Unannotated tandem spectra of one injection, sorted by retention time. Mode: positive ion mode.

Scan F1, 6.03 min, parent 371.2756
{94.069, 15}, {153.094, 11}, {160.990, 13}, {183.137, 11}, {200.110, 14}, {203.037, 13}, {233.155, 14}, {235.163, 11}, {243.140, 13}, {245.068, 9}, {263.077, 9}, {264.176, 10}, {268.269, 10}, {271.158, 13}, {287.192, 10}, {308.273, 10}, {310.143, 14}, {321.139, 15}, {332.182, 11}, {335.059, 12}, {344.179, 10}, {350.182, 13}, {351.249, 12}, {353.277, 20}, {354.695, 12}, {360.078, 11}, {362.190, 11}, {371.274, 100}

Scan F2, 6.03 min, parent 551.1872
{123.082, 21}, {149.060, 100}, {173.095, 29}, {187.111, 29}, {193.088, 86}, {257.084, 22}, {274.147, 19}, {312.131, 19}, {337.228, 22}, {341.108, 37}, {342.102, 24}, {353.264, 19}, {363.127, 21}, {369.129, 19}, {386.144, 23}, {399.202, 22}, {403.250, 19}, {406.251, 22}, {432.255, 21}, {473.766, 23}, {487.325, 21}, {500.238, 19}, {530.205, 21}, {548.306, 31}, {548.366, 27}, {549.259, 21}, {549.296, 40}, {549.347, 55}

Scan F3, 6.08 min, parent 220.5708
{101.062, 11}, {105.035, 100}, {106.037, 8}, {107.013, 8}, {107.036, 9}, {113.060, 10}, {114.060, 8}, {134.963, 10}, {141.984, 9}, {160.988, 9}, {161.093, 7}, {161.989, 10}, {163.069, 8}, {179.000, 15}, {180.063, 8}, {188.000, 10}, {189.907, 8}, {191.012, 12}, {197.012, 14}, {197.068, 7}, {198.014, 8}, {200.975, 7}, {209.070, 20}, {209.200, 7}, {215.022, 47}, {216.033, 8}, {218.069, 11}, {218.973, 10}

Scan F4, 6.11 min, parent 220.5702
{77.058, 18}, {105.034, 100}, {106.033, 29}, {160.992, 27}, {162.000, 9}, {163.073, 20}, {164.079, 18}, {165.971, 15}, {165.991, 16}, {179.001, 16}, {179.212, 9}, {182.969, 13}, {197.011, 37}, {208.010, 13}, {209.062, 15}, {211.020, 13}, {215.022, 99}, {217.036, 9}, {218.073, 16}, {219.015, 16}

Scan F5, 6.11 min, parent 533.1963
{83.049, 9}, {105.031, 9}, {160.991, 10}, {163.077, 75}, {180.149, 10}, {183.069, 10}, {189.116, 10}, {215.019, 12}, {251.196, 9}, {255.051, 10}, {261.075, 9}, {295.123, 15}, {301.114, 33}, {319.050, 12}, {323.073, 14}, {323.184, 9}, {362.129, 100}, {363.195, 10}, {365.132, 23}, {381.097, 10}, {382.187, 10}, {399.116, 27}, {459.669, 10}, {503.067, 10}, {503.139, 30}, {504.137, 19}, {521.142, 12}, {531.341, 10}

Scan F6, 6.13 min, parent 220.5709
{91.055, 12}, {105.033, 100}, {106.036, 16}, {113.060, 10}, {137.068, 12}, {161.000, 23}, {163.075, 24}, {179.001, 36}, {189.053, 11}, {191.054, 14}, {193.008, 13}, {197.012, 18}, {198.012, 10}, {200.060, 16}, {200.082, 18}, {203.006, 13}, {206.877, 10}, {209.065, 70}, {209.169, 14}, {209.198, 14}, {215.022, 62}, {215.063, 11}, {217.033, 6}, {219.023, 9}

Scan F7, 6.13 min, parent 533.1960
{105.035, 21}, {105.065, 11}, {107.086, 10}, {148.036, 16}, {163.074, 51}, {185.130, 11}, {199.100, 12}, {230.088, 13}, {240.097, 12}, {255.172, 11}, {261.217, 13}, {275.158, 11}, {301.108, 14}, {310.116, 14}, {317.198, 12}, {333.195, 11}, {362.127, 100}, {363.140, 18}, {364.126, 39}, {367.249, 12}, {371.252, 12}, {398.339, 12}, {399.120, 20}, {423.367, 15}, {499.495, 11}, {503.137, 33}, {521.144, 18}, {522.158, 13}

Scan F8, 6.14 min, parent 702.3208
{105.033, 8}, {163.075, 90}, {164.079, 6}, {343.154, 36}, {344.159, 8}, {360.183, 8}, {361.162, 4}, {363.252, 6}, {365.137, 100}, {365.215, 5}

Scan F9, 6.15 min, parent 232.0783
{82.037, 14}, {104.925, 14}, {105.033, 100}, {105.071, 14}, {106.036, 15}, {117.005, 7}, {161.002, 11}, {163.075, 13}, {179.006, 17}, {179.033, 11}, {191.051, 15}, {197.014, 19}, {202.025, 9}, {209.065, 18}, {209.097, 14}, {211.057, 12}, {211.064, 11}, {211.072, 15}, {215.023, 41}, {218.069, 28}, {219.059, 13}, {221.069, 10}, {229.994, 6}

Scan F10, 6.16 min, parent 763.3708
{190.083, 29}, {195.108, 24}, {213.113, 30}, {235.151, 37}, {242.286, 29}, {257.158, 34}, {263.109, 25}, {266.177, 31}, {284.159, 31}, {306.130, 31}, {321.146, 31}, {365.139, 85}, {366.136, 37}, {399.118, 25}, {420.177, 28}, {421.230, 100}, {422.241, 53}, {429.276, 29}, {459.190, 33}, {477.284, 30}, {522.279, 30}, {571.312, 25}, {590.801, 41}, {613.864, 35}, {654.419, 30}, {664.448, 25}, {760.364, 29}, {761.437, 37}

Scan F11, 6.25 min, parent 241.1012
{89.056, 21}, {147.115, 35}, {159.093, 20}, {183.103, 27}, {201.182, 17}, {219.194, 18}, {241.104, 100}

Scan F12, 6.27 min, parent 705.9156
{99.078, 18}, {119.085, 17}, {165.090, 15}, {175.093, 15}, {177.104, 14}, {199.112, 14}, {239.058, 14}, {262.174, 18}, {281.096, 14}, {336.260, 14}, {342.202, 14}, {347.191, 18}, {365.145, 18}, {374.224, 14}, {383.694, 17}, {405.702, 19}, {419.226, 19}, {423.201, 16}, {465.292, 22}, {507.279, 26}, {515.282, 15}, {594.374, 14}, {633.313, 14}, {646.654, 17}, {702.387, 16}, {702.953, 24}, {703.433, 40}, {705.926, 100}

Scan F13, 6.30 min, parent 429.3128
{89.060, 63}, {101.069, 58}, {151.005, 68}, {155.035, 95}, {181.035, 74}, {188.068, 58}, {193.188, 84}, {213.153, 100}, {227.066, 55}, {229.939, 63}, {233.932, 61}, {235.100, 66}, {249.155, 68}, {255.064, 66}, {299.229, 71}, {310.169, 58}, {313.104, 74}, {331.957, 55}, {333.181, 76}, {337.207, 61}, {392.183, 68}, {403.148, 63}, {405.157, 71}, {410.143, 82}, {422.258, 82}, {427.236, 66}, {427.246, 61}, {427.282, 55}

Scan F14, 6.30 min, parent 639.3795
{89.062, 25}, {137.131, 22}, {138.140, 21}, {175.096, 23}, {227.090, 23}, {229.159, 21}, {257.137, 32}, {271.166, 23}, {275.147, 22}, {275.198, 23}, {284.217, 27}, {303.163, 25}, {310.144, 27}, {327.174, 22}, {333.221, 23}, {365.136, 34}, {379.242, 21}, {459.260, 21}, {477.242, 21}, {514.292, 28}, {523.268, 23}, {534.650, 33}, {625.406, 51}, {635.115, 22}, {636.895, 28}, {637.364, 44}, {637.396, 30}, {639.383, 100}

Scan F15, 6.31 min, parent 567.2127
{89.059, 7}, {104.074, 7}, {107.088, 11}, {127.149, 8}, {133.084, 8}, {155.112, 8}, {171.105, 7}, {199.093, 8}, {214.100, 7}, {229.119, 9}, {243.115, 8}, {268.183, 8}, {291.154, 7}, {301.209, 7}, {367.226, 7}, {379.221, 7}, {392.178, 9}, {395.724, 10}, {445.181, 9}, {453.244, 7}, {474.087, 7}, {489.319, 8}, {495.256, 7}, {564.795, 7}, {565.209, 8}, {565.329, 10}, {565.628, 8}, {567.219, 100}

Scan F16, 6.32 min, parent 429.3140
{93.063, 15}, {110.978, 18}, {137.096, 10}, {155.119, 20}, {191.043, 17}, {203.071, 11}, {217.091, 17}, {222.105, 18}, {226.043, 11}, {240.986, 17}, {243.152, 14}, {268.163, 11}, {273.265, 13}, {276.176, 12}, {308.106, 12}, {354.271, 11}, {385.166, 18}, {393.169, 12}, {393.260, 11}, {401.142, 16}, {401.792, 12}, {410.187, 13}, {414.433, 20}, {423.908, 11}, {425.161, 15}, {427.252, 17}, {427.297, 13}, {429.319, 100}

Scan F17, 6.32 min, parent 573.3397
{81.072, 67}, {117.085, 52}, {139.073, 52}, {177.127, 62}, {183.117, 58}, {207.132, 56}, {210.092, 60}, {215.112, 58}, {227.062, 69}, {239.129, 58}, {259.122, 62}, {261.094, 54}, {287.077, 54}, {298.259, 60}, {328.826, 54}, {347.282, 62}, {359.221, 54}, {391.210, 73}, {394.730, 54}, {397.183, 60}, {455.290, 58}, {455.329, 100}, {507.292, 54}, {509.281, 58}, {552.304, 60}, {554.332, 60}, {570.828, 54}, {570.876, 67}

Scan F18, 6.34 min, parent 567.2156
{93.069, 9}, {139.108, 12}, {148.079, 8}, {227.139, 11}, {239.131, 12}, {270.161, 10}, {309.995, 8}, {313.215, 9}, {338.006, 11}, {338.185, 9}, {339.167, 8}, {347.109, 10}, {348.123, 10}, {355.703, 14}, {380.069, 9}, {385.020, 8}, {440.199, 10}, {468.340, 10}, {472.569, 8}, {493.325, 10}, {507.258, 9}, {527.016, 12}, {552.428, 9}, {560.720, 11}, {564.300, 11}, {564.347, 9}, {565.359, 12}, {567.220, 100}

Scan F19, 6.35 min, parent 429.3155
{114.096, 13}, {125.100, 12}, {126.102, 12}, {131.972, 12}, {134.092, 16}, {202.137, 12}, {207.103, 13}, {208.926, 13}, {223.204, 14}, {243.126, 12}, {305.199, 18}, {342.086, 22}, {360.119, 17}, {366.275, 21}, {372.121, 14}, {375.143, 12}, {383.201, 13}, {387.166, 13}, {388.902, 14}, {393.167, 17}, {398.238, 15}, {406.144, 14}, {409.213, 13}, {411.331, 17}, {418.169, 14}, {418.242, 19}, {427.312, 12}, {429.317, 100}

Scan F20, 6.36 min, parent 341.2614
{91.053, 9}, {112.965, 11}, {142.932, 9}, {163.050, 9}, {163.075, 10}, {175.155, 6}, {193.129, 8}, {209.065, 8}, {231.210, 10}, {240.229, 5}, {241.184, 5}, {254.205, 10}, {261.097, 10}, {263.070, 7}, {279.236, 9}, {282.238, 8}, {293.206, 7}, {295.071, 11}, {295.231, 8}, {305.245, 8}, {323.280, 6}, {325.213, 6}, {325.270, 5}, {328.294, 6}, {339.094, 9}, {339.161, 15}, {339.250, 9}, {341.263, 100}

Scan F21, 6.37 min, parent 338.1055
{81.086, 44}, {107.083, 36}, {123.050, 23}, {137.130, 35}, {151.110, 31}, {154.940, 27}, {160.947, 19}, {163.147, 16}, {165.130, 31}, {167.152, 35}, {185.130, 33}, {203.025, 28}, {207.131, 32}, {216.182, 28}, {244.236, 32}, {257.138, 43}, {261.039, 28}, {261.197, 17}, {281.135, 32}, {291.191, 40}, {300.932, 44}, {309.193, 36}, {316.144, 15}, {319.271, 33}, {320.233, 26}, {320.290, 32}, {336.076, 28}, {338.109, 100}

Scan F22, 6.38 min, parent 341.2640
{107.088, 11}, {119.089, 16}, {147.115, 8}, {163.074, 10}, {183.109, 8}, {203.096, 9}, {217.141, 7}, {243.090, 7}, {245.197, 7}, {263.084, 10}, {275.171, 6}, {278.208, 8}, {303.106, 6}, {305.253, 6}, {307.257, 8}, {319.991, 6}, {323.263, 8}, {324.295, 8}, {325.282, 7}, {331.134, 6}, {333.152, 10}, {339.160, 17}, {341.267, 100}

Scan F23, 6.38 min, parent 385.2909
{93.069, 8}, {95.091, 9}, {99.043, 8}, {121.101, 10}, {125.096, 8}, {136.922, 7}, {149.058, 9}, {158.982, 8}, {172.941, 10}, {190.955, 9}, {191.106, 8}, {213.084, 7}, {225.155, 10}, {235.090, 7}, {245.047, 7}, {257.174, 7}, {261.098, 7}, {276.179, 7}, {308.266, 10}, {333.144, 9}, {354.163, 11}, {363.674, 7}, {369.166, 19}, {372.192, 7}, {378.202, 12}, {381.828, 7}, {383.211, 9}, {385.292, 100}

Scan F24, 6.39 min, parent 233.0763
{95.084, 32}, {185.011, 22}, {216.203, 19}, {221.148, 22}, {233.080, 100}

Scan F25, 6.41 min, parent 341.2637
{76.049, 10}, {97.102, 10}, {142.927, 9}, {153.094, 12}, {163.077, 18}, {173.121, 9}, {177.095, 8}, {205.008, 9}, {215.056, 7}, {219.215, 8}, {245.237, 11}, {263.080, 9}, {264.082, 7}, {266.265, 8}, {268.110, 7}, {272.153, 9}, {281.192, 8}, {295.184, 11}, {297.185, 13}, {309.228, 10}, {321.196, 11}, {321.239, 7}, {324.330, 8}, {325.310, 7}, {326.280, 10}, {339.110, 10}, {339.162, 11}, {341.266, 100}

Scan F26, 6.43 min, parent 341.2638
{115.085, 9}, {162.990, 8}, {163.076, 17}, {164.077, 9}, {165.094, 8}, {177.172, 21}, {186.025, 12}, {193.066, 7}, {213.154, 7}, {216.182, 7}, {227.122, 9}, {237.027, 9}, {250.224, 9}, {261.226, 8}, {263.041, 8}, {264.079, 10}, {269.060, 14}, {277.219, 8}, {293.087, 7}, {295.232, 13}, {301.178, 7}, {307.256, 8}, {308.172, 8}, {309.241, 9}, {323.248, 9}, {325.314, 7}, {339.113, 10}, {341.267, 100}

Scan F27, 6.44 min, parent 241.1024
{97.061, 35}, {109.058, 29}, {143.111, 31}, {211.051, 34}, {214.009, 45}, {241.101, 100}

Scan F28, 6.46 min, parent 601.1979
{95.080, 15}, {173.135, 14}, {177.114, 17}, {177.135, 14}, {193.088, 14}, {204.173, 12}, {233.085, 32}, {234.096, 15}, {245.131, 17}, {247.171, 13}, {251.126, 14}, {254.126, 16}, {319.211, 14}, {362.888, 13}, {365.270, 15}, {369.182, 13}, {381.093, 42}, {382.099, 21}, {407.790, 15}, {435.146, 15}, {483.272, 13}, {490.253, 19}, {559.299, 14}, {564.226, 13}, {585.304, 14}, {598.285, 14}, {599.320, 17}, {601.206, 100}

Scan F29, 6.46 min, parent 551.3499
{125.098, 19}, {163.114, 16}, {183.076, 21}, {199.097, 18}, {237.119, 16}, {259.095, 16}, {272.064, 27}, {283.196, 23}, {298.155, 23}, {305.235, 20}, {307.229, 18}, {346.262, 18}, {351.256, 18}, {359.168, 21}, {399.273, 18}, {433.245, 20}, {442.254, 18}, {452.281, 24}, {464.192, 23}, {473.338, 29}, {527.498, 23}, {529.274, 17}, {531.324, 19}, {548.332, 21}, {549.317, 28}, {549.330, 28}, {549.364, 37}, {551.353, 100}

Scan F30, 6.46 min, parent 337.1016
{81.068, 17}, {95.085, 14}, {97.094, 15}, {101.000, 16}, {105.069, 7}, {113.054, 12}, {157.100, 19}, {201.148, 14}, {257.196, 7}, {289.179, 16}, {290.210, 11}, {295.119, 9}, {296.054, 7}, {297.941, 11}, {301.161, 12}, {303.116, 9}, {308.252, 8}, {319.297, 14}, {320.205, 13}, {320.290, 12}, {335.197, 10}, {337.104, 100}

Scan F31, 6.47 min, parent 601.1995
{137.058, 5}, {153.023, 5}, {153.087, 5}, {163.107, 5}, {164.080, 5}, {175.053, 5}, {191.147, 5}, {233.081, 15}, {251.129, 5}, {255.165, 5}, {262.115, 5}, {263.099, 5}, {267.081, 5}, {320.183, 5}, {344.980, 5}, {347.170, 6}, {349.210, 5}, {363.256, 5}, {379.248, 5}, {381.096, 11}, {381.232, 5}, {382.057, 5}, {453.319, 6}, {459.275, 7}, {479.166, 6}, {563.365, 5}, {599.391, 5}, {601.202, 100}

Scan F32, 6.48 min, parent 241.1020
{155.126, 21}, {160.990, 25}, {179.105, 26}, {208.930, 20}, {219.088, 18}, {241.105, 100}

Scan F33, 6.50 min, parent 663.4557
{113.139, 14}, {153.089, 11}, {184.062, 10}, {231.119, 9}, {231.177, 10}, {258.155, 9}, {293.165, 10}, {311.129, 10}, {321.253, 10}, {335.182, 17}, {340.167, 10}, {340.725, 15}, {345.202, 10}, {349.229, 9}, {357.280, 10}, {365.129, 11}, {367.283, 17}, {407.347, 11}, {442.295, 11}, {543.387, 18}, {549.310, 11}, {615.226, 10}, {660.331, 10}, {660.521, 14}, {661.395, 18}, {661.446, 16}, {661.913, 10}, {663.464, 100}

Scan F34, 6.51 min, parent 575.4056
{95.085, 14}, {118.089, 10}, {125.100, 10}, {149.063, 10}, {151.112, 12}, {157.105, 11}, {163.073, 30}, {189.154, 14}, {221.138, 10}, {228.092, 10}, {263.145, 10}, {267.156, 10}, {277.113, 10}, {283.156, 11}, {301.171, 11}, {307.120, 11}, {341.093, 10}, {371.240, 10}, {378.845, 10}, {401.034, 12}, {409.166, 16}, {428.945, 12}, {434.286, 12}, {459.322, 12}, {527.804, 10}, {543.720, 10}, {573.392, 19}, {575.410, 100}

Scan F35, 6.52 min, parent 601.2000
{111.080, 7}, {149.099, 9}, {184.110, 7}, {201.108, 8}, {218.107, 8}, {233.077, 21}, {234.080, 11}, {241.159, 7}, {245.221, 8}, {259.029, 7}, {301.150, 9}, {335.215, 8}, {343.233, 7}, {348.224, 7}, {371.155, 8}, {372.706, 9}, {381.092, 26}, {382.102, 8}, {383.105, 12}, {479.161, 12}, {480.170, 10}, {506.318, 8}, {565.295, 7}, {583.344, 9}, {593.649, 10}, {596.413, 7}, {597.484, 7}, {601.204, 100}

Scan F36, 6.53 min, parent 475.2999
{85.103, 20}, {177.117, 18}, {179.046, 18}, {222.164, 26}, {229.065, 18}, {231.137, 24}, {257.068, 27}, {263.073, 18}, {267.139, 21}, {272.182, 21}, {279.202, 18}, {281.215, 20}, {296.036, 27}, {304.275, 19}, {317.147, 18}, {385.142, 20}, {395.279, 21}, {437.283, 18}, {440.742, 20}, {447.306, 24}, {448.406, 19}, {454.753, 20}, {459.206, 18}, {460.188, 18}, {472.795, 21}, {473.303, 20}, {473.346, 55}, {475.305, 100}

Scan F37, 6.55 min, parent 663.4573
{157.062, 5}, {170.124, 5}, {175.092, 9}, {211.054, 4}, {219.137, 5}, {222.084, 4}, {227.132, 5}, {267.172, 6}, {269.155, 5}, {289.189, 7}, {293.165, 5}, {337.098, 6}, {348.187, 4}, {363.298, 5}, {391.106, 4}, {420.290, 6}, {441.270, 5}, {451.210, 6}, {593.310, 4}, {617.193, 5}, {619.332, 5}, {628.350, 5}, {643.309, 5}, {647.424, 5}, {652.352, 5}, {661.227, 6}, {661.411, 10}, {663.467, 100}

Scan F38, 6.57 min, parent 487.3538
{93.071, 8}, {114.103, 6}, {177.108, 4}, {191.145, 5}, {193.146, 8}, {203.184, 5}, {207.169, 7}, {228.192, 7}, {235.050, 5}, {236.086, 5}, {237.097, 4}, {283.189, 5}, {298.179, 5}, {307.187, 6}, {322.293, 5}, {335.161, 5}, {377.207, 5}, {389.222, 5}, {401.269, 6}, {445.278, 6}, {469.329, 5}, {473.307, 6}, {485.103, 5}, {485.258, 6}, {485.342, 16}, {485.372, 7}, {485.717, 5}, {487.360, 100}

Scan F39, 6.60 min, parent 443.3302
{93.071, 48}, {95.082, 68}, {111.115, 60}, {113.131, 60}, {121.101, 97}, {123.119, 50}, {141.164, 100}, {143.073, 97}, {162.122, 77}, {184.215, 63}, {187.144, 70}, {195.030, 68}, {199.123, 65}, {213.169, 73}, {254.149, 77}, {294.908, 63}, {343.219, 55}, {363.321, 65}, {370.784, 48}, {383.308, 48}, {389.332, 77}, {396.132, 50}, {399.198, 70}, {425.197, 70}, {428.307, 50}, {433.196, 70}, {441.271, 57}, {441.314, 87}

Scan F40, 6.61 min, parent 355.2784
{109.065, 9}, {131.089, 6}, {133.101, 8}, {135.024, 12}, {193.204, 9}, {233.083, 7}, {243.214, 4}, {253.137, 5}, {257.161, 6}, {285.204, 5}, {293.251, 8}, {294.860, 7}, {299.257, 6}, {312.924, 4}, {327.163, 7}, {335.201, 9}, {337.100, 7}, {342.994, 3}, {353.163, 13}, {353.253, 10}, {355.281, 100}

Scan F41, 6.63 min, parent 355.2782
{115.051, 8}, {115.115, 9}, {143.106, 6}, {161.131, 7}, {165.076, 7}, {177.164, 6}, {178.982, 8}, {196.096, 7}, {196.998, 7}, {197.233, 7}, {202.022, 7}, {225.044, 8}, {225.065, 10}, {271.224, 8}, {276.152, 4}, {299.256, 6}, {315.210, 6}, {327.152, 6}, {333.180, 13}, {337.282, 4}, {339.212, 2}, {339.286, 6}, {350.186, 8}, {353.147, 5}, {355.282, 100}

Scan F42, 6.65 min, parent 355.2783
{120.062, 9}, {135.072, 7}, {145.099, 7}, {151.033, 7}, {165.127, 7}, {174.000, 6}, {183.159, 8}, {211.128, 8}, {219.028, 7}, {227.061, 5}, {242.174, 4}, {243.045, 5}, {245.064, 7}, {309.161, 5}, {313.285, 6}, {335.681, 10}, {336.298, 11}, {338.255, 10}, {339.189, 8}, {353.191, 7}, {353.322, 3}, {353.389, 4}, {353.771, 5}, {355.281, 100}

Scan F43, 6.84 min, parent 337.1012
{97.995, 50}, {135.090, 68}, {153.094, 63}, {169.086, 63}, {183.135, 70}, {187.015, 65}, {199.024, 50}, {216.188, 45}, {217.000, 60}, {238.135, 63}, {240.109, 100}, {247.199, 55}, {249.113, 15}, {262.951, 30}, {292.191, 50}, {295.235, 68}, {295.869, 72}, {297.168, 53}, {313.138, 72}, {315.140, 45}, {318.898, 53}, {320.921, 32}, {321.200, 57}, {335.190, 28}, {335.248, 38}

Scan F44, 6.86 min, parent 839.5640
{97.068, 9}, {152.122, 6}, {189.164, 8}, {240.096, 6}, {241.131, 6}, {283.125, 6}, {357.885, 6}, {388.259, 6}, {407.198, 6}, {418.923, 6}, {427.177, 6}, {457.875, 6}, {549.344, 6}, {552.784, 6}, {573.292, 6}, {589.290, 10}, {609.062, 8}, {661.252, 6}, {732.591, 6}, {772.047, 12}, {792.449, 7}, {824.462, 7}, {835.545, 7}, {836.537, 8}, {836.935, 8}, {837.361, 9}, {837.566, 7}, {839.566, 100}

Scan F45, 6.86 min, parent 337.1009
{101.060, 13}, {105.032, 14}, {123.110, 16}, {129.085, 20}, {135.169, 18}, {155.025, 16}, {163.142, 13}, {174.992, 11}, {217.029, 8}, {236.052, 9}, {241.069, 8}, {263.244, 11}, {267.165, 17}, {275.170, 14}, {285.254, 10}, {298.911, 4}, {303.209, 16}, {313.141, 10}, {314.146, 19}, {315.146, 16}, {335.182, 16}, {335.218, 20}, {335.258, 11}, {337.102, 100}

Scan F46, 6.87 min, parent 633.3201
{91.055, 13}, {137.137, 9}, {151.119, 8}, {173.126, 10}, {191.103, 10}, {239.097, 8}, {258.100, 10}, {287.150, 8}, {309.172, 8}, {319.225, 10}, {341.239, 10}, {349.195, 8}, {358.206, 9}, {425.191, 10}, {428.149, 10}, {433.228, 9}, {443.388, 8}, {473.353, 11}, {477.526, 12}, {501.339, 8}, {513.378, 12}, {514.372, 17}, {553.359, 9}, {606.880, 9}, {608.358, 13}, {617.311, 9}, {630.372, 9}, {633.323, 100}

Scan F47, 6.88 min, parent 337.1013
{116.115, 14}, {139.988, 8}, {155.032, 11}, {215.033, 12}, {241.078, 26}, {253.070, 13}, {290.182, 24}, {293.209, 20}, {299.852, 20}, {300.884, 19}, {303.109, 14}, {315.185, 19}, {317.147, 12}, {333.161, 15}, {335.164, 19}, {337.106, 100}

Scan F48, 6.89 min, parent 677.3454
{145.102, 5}, {155.084, 5}, {167.144, 6}, {195.138, 7}, {205.144, 5}, {253.938, 7}, {268.165, 5}, {278.168, 5}, {278.221, 5}, {287.157, 6}, {319.182, 6}, {337.091, 5}, {340.230, 9}, {347.169, 6}, {398.230, 5}, {419.245, 5}, {457.211, 7}, {468.319, 5}, {549.236, 6}, {551.315, 7}, {557.403, 18}, {558.401, 10}, {597.470, 10}, {602.698, 5}, {621.434, 5}, {645.401, 7}, {675.394, 9}, {677.350, 100}

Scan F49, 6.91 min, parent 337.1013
{121.099, 9}, {158.084, 16}, {171.036, 14}, {176.984, 8}, {179.141, 12}, {193.118, 9}, {217.005, 8}, {235.224, 7}, {274.001, 7}, {275.176, 8}, {295.988, 20}, {298.174, 8}, {310.370, 15}, {313.134, 9}, {315.047, 6}, {315.135, 15}, {319.192, 10}, {319.783, 5}, {337.103, 100}

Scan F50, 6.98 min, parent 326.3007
{90.054, 25}, {91.053, 26}, {126.134, 26}, {175.145, 12}, {183.165, 18}, {201.094, 12}, {233.088, 26}, {236.877, 31}, {261.896, 21}, {267.162, 16}, {277.099, 25}, {285.277, 22}, {286.180, 16}, {303.182, 14}, {304.675, 25}, {307.187, 27}, {309.200, 21}, {309.273, 15}, {324.265, 24}, {326.302, 100}

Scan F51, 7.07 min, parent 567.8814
{89.058, 60}, {111.115, 58}, {135.118, 62}, {143.103, 60}, {155.179, 62}, {167.106, 74}, {173.101, 64}, {175.087, 56}, {177.109, 82}, {209.008, 50}, {233.064, 60}, {273.212, 68}, {281.129, 64}, {311.250, 58}, {312.226, 62}, {333.204, 68}, {373.180, 76}, {459.292, 80}, {524.324, 64}, {525.337, 56}, {529.311, 58}, {547.987, 56}, {549.335, 56}, {557.567, 64}, {559.378, 100}, {560.397, 54}, {565.337, 86}, {565.370, 52}

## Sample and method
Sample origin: Homo sapiens
MS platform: maXis
Preparation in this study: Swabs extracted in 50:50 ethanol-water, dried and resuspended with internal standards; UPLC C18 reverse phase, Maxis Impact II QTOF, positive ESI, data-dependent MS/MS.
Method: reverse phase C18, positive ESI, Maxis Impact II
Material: skin swab, lower back
Time: Week 4
Clinical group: healthy
Study: Lululemon clothes study
